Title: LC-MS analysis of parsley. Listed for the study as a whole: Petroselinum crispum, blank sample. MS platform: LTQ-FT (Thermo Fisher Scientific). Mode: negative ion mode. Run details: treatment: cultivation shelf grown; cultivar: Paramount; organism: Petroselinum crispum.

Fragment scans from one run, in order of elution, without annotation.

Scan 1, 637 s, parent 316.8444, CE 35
> 20 % at m/z 270.8383.
≤ 20 % at m/z 232.9709.

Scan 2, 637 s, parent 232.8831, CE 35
> 20 % at m/z 187.0307	164.9362.
≤ 20 % at m/z 188.9983	113.1118	202.1492	152.8478	215.1133.

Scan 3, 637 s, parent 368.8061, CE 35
> 20 % at m/z 232.9059.

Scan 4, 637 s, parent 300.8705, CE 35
> 20 % at m/z 254.9562.
≤ 20 % at m/z 217.0014.

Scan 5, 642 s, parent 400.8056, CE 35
> 20 % at m/z 263.0242	310.8495	254.9726	316.9523	261.0619	264.7023	308.2163	279.0908	354.2694	244.9977.
≤ 20 % at m/z 246.0463	383.2198	227.9392	355.9325	300.8987	171.1921.

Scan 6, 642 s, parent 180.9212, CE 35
> 20 % at m/z 163.0503	88.9877	100.9886	112.9691	118.8829	130.9016	148.8884.
≤ 20 % at m/z 85.0273	124.8400	102.9012	160.8036	137.1082	87.0534	136.0352.

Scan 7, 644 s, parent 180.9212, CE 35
> 20 % at m/z 163.1013	100.9156	112.9780	118.9765	88.9240.
≤ 20 % at m/z 142.9513	131.0603	161.0574	148.9967	84.9908	124.8728	136.1784.

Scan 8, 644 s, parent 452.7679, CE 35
> 20 % at m/z 278.9379	276.9925.
≤ 20 % at m/z 292.9362	295.0102	368.9064	278.1688.

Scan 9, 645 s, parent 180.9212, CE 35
> 20 % at m/z 96.8668.
≤ 20 % at m/z 163.1057.

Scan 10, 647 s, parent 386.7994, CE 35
> 20 % at m/z 302.8885.

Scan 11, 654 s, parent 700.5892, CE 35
> 20 % at m/z 564.6995.
≤ 20 % at m/z 428.8226	658.8148.

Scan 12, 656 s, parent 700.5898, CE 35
> 20 % at m/z 564.7841.
≤ 20 % at m/z 658.6455.

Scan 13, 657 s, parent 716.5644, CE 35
> 20 % at m/z 580.7284.
≤ 20 % at m/z 444.9357.

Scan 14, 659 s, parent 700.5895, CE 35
> 20 % at m/z 564.7530.
≤ 20 % at m/z 658.4633	428.8153.

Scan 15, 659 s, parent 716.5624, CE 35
> 20 % at m/z 580.7323.

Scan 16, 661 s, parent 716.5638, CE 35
> 20 % at m/z 580.7665.
≤ 20 % at m/z 444.7888.

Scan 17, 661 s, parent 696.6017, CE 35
> 20 % at m/z 612.6230	522.1520.
≤ 20 % at m/z 610.5958	528.6768	451.0341	586.0905	521.2129	678.6002.

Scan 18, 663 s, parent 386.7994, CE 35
> 20 % at m/z 302.8546.

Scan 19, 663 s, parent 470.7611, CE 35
> 20 % at m/z 386.6966.
≤ 20 % at m/z 302.8596.

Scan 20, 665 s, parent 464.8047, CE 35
> 20 % at m/z 296.8070	378.2519	378.9627.
≤ 20 % at m/z 392.6869	309.0020	212.7864	413.0193	302.1429	381.4232	327.3134.

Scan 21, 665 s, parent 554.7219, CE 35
> 20 % at m/z 470.7501.
≤ 20 % at m/z 444.1060	386.6628	380.1644	470.1492	378.1078.

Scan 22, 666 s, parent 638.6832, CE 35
> 20 % at m/z 554.4566	470.5647.
≤ 20 % at m/z 499.9217	551.9811.

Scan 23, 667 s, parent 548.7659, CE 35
> 20 % at m/z 464.3561.
≤ 20 % at m/z 462.8730	428.7672	296.7949	462.0515	465.2590	488.5135	422.8144.

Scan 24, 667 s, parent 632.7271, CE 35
> 20 % at m/z 548.8757	464.4907	548.2287	380.7686.
≤ 20 % at m/z 525.7729	296.8250	470.7935	587.0646	393.0873	556.6074	612.1899	467.9626	496.3771	469.0842	459.1767	378.0908	526.8242	541.1413.

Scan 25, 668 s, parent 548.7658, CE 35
> 20 % at m/z 464.4459.
≤ 20 % at m/z 303.0312	465.2645	462.3845	488.6661.

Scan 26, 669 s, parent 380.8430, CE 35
> 20 % at m/z 296.6947.
≤ 20 % at m/z 212.8598	128.9426.

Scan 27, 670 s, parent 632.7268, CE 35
> 20 % at m/z 548.3822	464.3185.
≤ 20 % at m/z 380.6643	549.0583	465.0025	296.9077	466.9340.

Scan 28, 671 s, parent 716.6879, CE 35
> 20 % at m/z 632.7271	548.1644	670.6041	631.7319.
≤ 20 % at m/z 638.7610	580.6699	485.9719	533.8647	668.7481	552.0903	550.6105	610.5336	375.0081	464.5187	379.9473	567.3198	640.8258	512.0349.

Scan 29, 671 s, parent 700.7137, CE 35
> 20 % at m/z 616.4413	532.6620	448.3016	614.6442.
≤ 20 % at m/z 517.9138	654.4739	564.6481	569.0286	598.9750	550.7819	548.6201	632.2426	518.7286	280.8908	442.0850	560.1688	448.9528	296.7990.

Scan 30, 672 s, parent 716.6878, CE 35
> 20 % at m/z 548.5435	632.5477	464.6645	380.7260.
≤ 20 % at m/z 631.7917	550.6641	555.1208	458.1285	656.4288	296.8916	670.6682	630.5325	679.1364	602.0118.

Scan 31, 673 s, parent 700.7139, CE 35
> 20 % at m/z 616.5856	532.7004	448.5081.
≤ 20 % at m/z 464.7167	280.9233	614.6320	528.4173	564.7192	517.8855	447.8576	594.3401	635.9583	530.1646	613.5147	380.6708	639.4152	586.1343	654.7916.

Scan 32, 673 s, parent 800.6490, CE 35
> 20 % at m/z 716.4713	632.4410	548.4937	380.3808	754.6916.
≤ 20 % at m/z 717.2452	638.9439	713.4608	631.0273	555.8183	554.8876	694.3680	781.9569	633.1154.

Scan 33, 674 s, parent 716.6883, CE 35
> 20 % at m/z 632.6871	548.5442	464.4349	632.0374.
≤ 20 % at m/z 630.7025	547.0266	670.5825	669.5617	550.7309	560.8384.

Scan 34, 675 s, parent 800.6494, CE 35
> 20 % at m/z 716.6485	548.5188	632.5056	715.9701.
≤ 20 % at m/z 754.4520	554.8727	680.9634	380.8607	733.6859	782.8275	753.4739	781.8591	670.9744	755.1361	714.7881	520.7946	698.4618	637.9780.

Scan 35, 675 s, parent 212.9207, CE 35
> 20 % at m/z 128.8318.

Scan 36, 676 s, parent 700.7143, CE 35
> 20 % at m/z 532.6080	616.6332	448.3747	603.0727	654.6061.
≤ 20 % at m/z 280.8597	640.7446	644.6548	682.6633	364.7419	653.8776	588.9261	565.0496	634.0473	664.7878	571.2721	530.8814	633.2369.

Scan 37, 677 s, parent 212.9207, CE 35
> 20 % at m/z 128.8448.

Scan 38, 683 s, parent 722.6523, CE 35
> 20 % at m/z 676.5698	638.5184.
≤ 20 % at m/z 592.6473	554.6693.

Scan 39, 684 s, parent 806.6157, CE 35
> 20 % at m/z 722.4092.
≤ 20 % at m/z 638.1474	788.6542	720.5780	638.8546	552.5448	616.4164	760.2422	594.9706	549.8027.

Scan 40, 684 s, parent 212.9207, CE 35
> 20 % at m/z 128.8635.

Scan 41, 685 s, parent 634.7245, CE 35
> 20 % at m/z 550.5889	466.5558.
≤ 20 % at m/z 464.7616	617.8917	560.3732	548.6947	548.0840	382.3353	424.9923	467.2010	422.0986	589.2972.

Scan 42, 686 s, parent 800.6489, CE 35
> 20 % at m/z 716.4813	632.3475	548.4295	464.5501.
≤ 20 % at m/z 715.0889	715.8688	296.9209	699.7538	612.2960	630.4628	379.9166	728.8932.

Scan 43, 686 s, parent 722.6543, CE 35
> 20 % at m/z 676.5626	638.4771.
≤ 20 % at m/z 592.7437	554.4670	675.9186	636.5831.

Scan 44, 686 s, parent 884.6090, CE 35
> 20 % at m/z 800.5687	799.4951	631.9211	716.7298	837.8558.
≤ 20 % at m/z 866.1928	644.1639	817.6817	748.0674	653.9253	464.7620	587.6288	861.4745	673.6472	710.0505	611.4904	622.7555	548.1990.

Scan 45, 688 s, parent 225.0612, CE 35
> 20 % at m/z 179.0392.
≤ 20 % at m/z 173.1905.

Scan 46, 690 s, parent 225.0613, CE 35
> 20 % at m/z 179.1169.

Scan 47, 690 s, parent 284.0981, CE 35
> 20 % at m/z 182.0313	103.9835	265.9317.
≤ 20 % at m/z 200.1165	114.9462	186.1767	226.0497	137.0630	196.0502	164.1381	166.8633	257.2190	237.8573.

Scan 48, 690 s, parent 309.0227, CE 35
> 20 % at m/z 290.9377	173.1492.
≤ 20 % at m/z 154.0374	225.0175	211.0273	96.9963	222.8730	130.9343	181.0766	273.8157.

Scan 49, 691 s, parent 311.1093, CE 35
> 20 % at m/z 293.0629	294.0388	130.9687	96.8807	268.2445	138.0334.
≤ 20 % at m/z 295.0178	266.9205	252.0067	160.8886	270.0908	113.0002	173.0953	226.8222	175.1079	183.1238	114.0938.

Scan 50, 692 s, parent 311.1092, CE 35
> 20 % at m/z 293.0423	294.0802	226.8990	168.0325	214.1782	175.0625	178.8333	209.0065.
≤ 20 % at m/z 239.2065.

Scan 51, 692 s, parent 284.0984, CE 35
> 20 % at m/z 266.0108	182.1288	104.0857	153.9876	212.0954	223.9454.
≤ 20 % at m/z 140.0543	196.0782	200.1217	163.9227	210.9799	240.2623	147.9570	155.1735	191.9005.

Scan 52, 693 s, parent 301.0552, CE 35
> 20 % at m/z 131.0288.
≤ 20 % at m/z 113.0107	113.9678	282.9905	94.9709.

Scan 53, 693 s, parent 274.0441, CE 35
> 20 % at m/z 130.9708	104.0206.
≤ 20 % at m/z 113.0411	256.0239	229.9053	186.0413	113.9147.

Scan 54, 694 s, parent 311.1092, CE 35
> 20 % at m/z 131.0353	138.0593	294.2801.
≤ 20 % at m/z 172.8792	202.8934	295.3586	132.0536	175.0417	183.2285	282.2722	213.9542	269.1038	225.1168	133.0202	222.8190.

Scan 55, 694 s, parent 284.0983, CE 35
> 20 % at m/z 266.0489	182.0522	103.9707	131.9453	224.0223.
≤ 20 % at m/z 168.9974	189.1344	147.9672	239.9922	191.0770	226.2501	200.0940	267.0743	100.0036	209.0020	155.0613	242.0359	144.9698.

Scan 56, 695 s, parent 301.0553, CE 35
> 20 % at m/z 131.0310.
≤ 20 % at m/z 113.0224	114.0349	283.1677.

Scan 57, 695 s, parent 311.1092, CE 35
> 20 % at m/z 214.0770	293.8951	138.0511	268.1593.
≤ 20 % at m/z 294.8911	112.9665	224.9902	224.0342	169.0088	169.9370	104.1265	228.1684	266.0556	131.9822	276.0972.

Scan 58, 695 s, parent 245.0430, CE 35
> 20 % at m/z 152.9370.
≤ 20 % at m/z 171.0011.

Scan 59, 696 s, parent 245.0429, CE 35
> 20 % at m/z 152.9242.
≤ 20 % at m/z 171.0345.

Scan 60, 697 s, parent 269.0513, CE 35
> 20 % at m/z 251.1030	131.0291	133.0250	88.8969	136.8984	222.9810	233.1427	181.1161.
≤ 20 % at m/z 227.2691	239.0112	182.0765	96.8615	225.2092	151.9213	226.2171	127.9534	87.8664	209.2055.

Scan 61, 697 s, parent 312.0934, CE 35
> 20 % at m/z 214.0439	222.0042.
≤ 20 % at m/z 294.0228	292.1389	224.0368	228.2027	295.0580	265.9704	141.9636	183.9025	275.9698	96.8846	251.8999	178.9328	137.9280	209.2254.

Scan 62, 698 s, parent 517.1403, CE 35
> 20 % at m/z 174.9688.
≤ 20 % at m/z 337.0220	457.2434	498.8625	245.1786	419.4146	343.9424	333.0283.

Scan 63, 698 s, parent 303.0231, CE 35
> 20 % at m/z 131.9503.
≤ 20 % at m/z 114.9859.

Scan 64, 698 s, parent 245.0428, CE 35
> 20 % at m/z 152.9346.
≤ 20 % at m/z 171.0089.

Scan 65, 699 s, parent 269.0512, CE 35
> 20 % at m/z 133.0015	181.0443.
≤ 20 % at m/z 250.9883	89.0046	131.0686	181.9167	224.2208	227.1690	225.1520	200.8205	193.0750	137.0252	96.8877.

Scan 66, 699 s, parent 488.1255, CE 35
> 20 % at m/z 355.1853	145.0235.
≤ 20 % at m/z 341.2476	469.8042	333.1889	318.0859	316.9185	390.1851	313.9977	398.0757	372.1199	293.9651	470.9709	203.1018	438.3103	145.9252	214.2238	235.0084.

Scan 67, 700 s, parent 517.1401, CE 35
> 20 % at m/z 174.9990.
≤ 20 % at m/z 457.1671	344.0078	156.9611	337.1801	245.0423	499.0880	380.2398.

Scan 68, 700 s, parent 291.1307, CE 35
> 20 % at m/z 145.0390.
≤ 20 % at m/z 273.1823	126.9933.

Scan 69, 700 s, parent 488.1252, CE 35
> 20 % at m/z 355.3384	145.1158	341.1780	470.3348.
≤ 20 % at m/z 342.1326	314.7592	333.2744	351.9106	398.2216	233.0089	444.3742	390.0793	314.0180	175.2031	450.0741	228.8482	141.9312	300.2160.

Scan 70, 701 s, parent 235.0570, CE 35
> 20 % at m/z 216.9074	151.9578	162.9243	217.8991.
≤ 20 % at m/z 139.9135	98.9561	161.1466	191.1710	107.8725.

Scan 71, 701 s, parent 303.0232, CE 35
> 20 % at m/z 131.9922.

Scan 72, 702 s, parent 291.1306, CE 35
> 20 % at m/z 144.9758.

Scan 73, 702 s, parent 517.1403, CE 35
> 20 % at m/z 174.9247.
≤ 20 % at m/z 457.2718	337.2109	156.9929	499.0882.

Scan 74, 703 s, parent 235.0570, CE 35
> 20 % at m/z 216.8708	96.9155	162.8232	167.9634	151.9223.
≤ 20 % at m/z 218.1354	206.9740	98.9402	89.0375	190.8747	128.8526.
